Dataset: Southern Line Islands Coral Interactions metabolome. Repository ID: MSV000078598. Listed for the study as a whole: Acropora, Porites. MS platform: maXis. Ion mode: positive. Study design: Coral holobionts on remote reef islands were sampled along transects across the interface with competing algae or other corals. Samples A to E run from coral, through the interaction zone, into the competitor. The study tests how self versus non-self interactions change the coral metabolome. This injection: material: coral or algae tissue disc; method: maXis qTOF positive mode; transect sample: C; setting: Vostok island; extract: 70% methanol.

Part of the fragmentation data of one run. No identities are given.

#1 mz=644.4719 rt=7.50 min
strong (>30%): 541.571 343.223 329.156 350.034 586.391 627.267 317.212 428.772 375.312 296.125 390.299 457.247 574.308 132.101 309.199 365.138 556.373 356.123 393.184 312.258 494.179 361.264 390.324 396.915 456.294 484.878 535.387 319.140

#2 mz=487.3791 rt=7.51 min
strong (>30%): 383.176 485.312 161.139 220.951 252.915 137.052 191.055 203.034 125.097 375.069 305.173 350.664 280.109 317.060 367.197 377.231 207.104 185.119 353.191 338.886 365.137 375.312 229.108 265.161 166.098 392.817 419.174 431.307

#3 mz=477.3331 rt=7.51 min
strong (>30%): 308.325 233.108 378.264 217.210 147.120 401.296 446.783 326.284 362.866 432.345 433.192 224.030 475.384 139.073 265.180 321.149 383.220 309.192 278.144 475.189 415.172 475.319 343.212 475.329 336.143 370.776 375.185
medium (5-30%): 65.033

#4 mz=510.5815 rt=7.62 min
strong (>30%): 245.151 477.200 508.399 490.201 326.806 407.722 409.234 508.541 255.088 507.337 255.285 451.300 98.982 125.092 140.070 235.170 282.318 508.308 324.356 366.192 376.324 388.953 141.101 189.047 219.089 322.155 279.161 353.124

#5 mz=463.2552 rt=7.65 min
strong (>30%): 343.188 461.272 143.082 109.103 287.145 377.235 152.998 223.063 226.090 345.332 277.195 392.292 344.196 403.272 284.899 401.260 402.260 331.898 335.104 343.238 134.074 288.117 337.839 394.337
medium (5-30%): 193.085 247.102 107.084 249.105

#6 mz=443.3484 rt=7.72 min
strong (>30%): 237.176 153.091 111.079 109.057 210.077 334.044 411.318 160.084 163.072 189.164 275.111 429.242 311.116 441.334 151.149 242.022 123.117 180.148 440.393 334.212 423.320 441.296 242.193 251.073 385.291 240.912 241.283 232.161

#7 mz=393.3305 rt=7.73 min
strong (>30%): 262.176 263.177 276.191 149.945 262.248 283.738 149.023 169.084 111.121 177.094 178.115 285.182 99.043 153.084 331.180 170.103 256.265
medium (5-30%): 109.101 313.099 295.200 123.081 313.198 109.053 164.101 251.189 262.026 278.197 201.048

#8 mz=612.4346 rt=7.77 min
strong (>30%): 374.298 326.169 324.173 583.421 609.267
medium (5-30%): 446.294 504.291 327.143 323.138 505.297 261.112 375.301 413.225 610.466 270.974 447.283 494.745 591.351 187.147 311.242 133.088 269.185 280.116 535.405 297.167 313.229 509.840 157.119

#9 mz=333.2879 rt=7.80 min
strong (>30%): 224.126
medium (5-30%): 195.086 331.214 188.008 191.061 261.218 193.110 255.094 159.071 305.210 209.103 75.884 99.011 111.116 247.061 264.030 165.084 180.069 287.087 175.042 199.030 207.067 259.089 267.151 109.105 143.027 145.103 303.180

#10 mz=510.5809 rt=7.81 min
strong (>30%): 323.152 508.328 254.282 270.136 272.986 282.313 307.112 507.333 109.066 359.156 444.060 225.187 399.126 113.091 272.086 135.074 491.328 252.222 326.186 508.577 175.126 215.120 169.097 240.267 258.270 324.352 374.340 396.839

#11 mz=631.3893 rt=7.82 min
strong (>30%): 333.275 326.183 307.161 375.300 197.094 325.178 148.084 105.074 479.268 314.195 107.081 317.154 53.979 138.098 312.888 182.074 383.250 135.114
medium (5-30%): 181.110 187.079 193.096 201.096 205.115 302.204 443.234 185.102 225.124 275.173

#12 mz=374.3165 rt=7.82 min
strong (>30%): 293.172 187.005 343.706 194.085 333.212 113.097 273.144 175.145 143.969 191.110 161.088 319.108 273.871 199.145 335.264 210.123 315.205 336.888 353.213 313.198 317.176 279.157 317.208 179.142 192.091 281.075 117.069 130.999
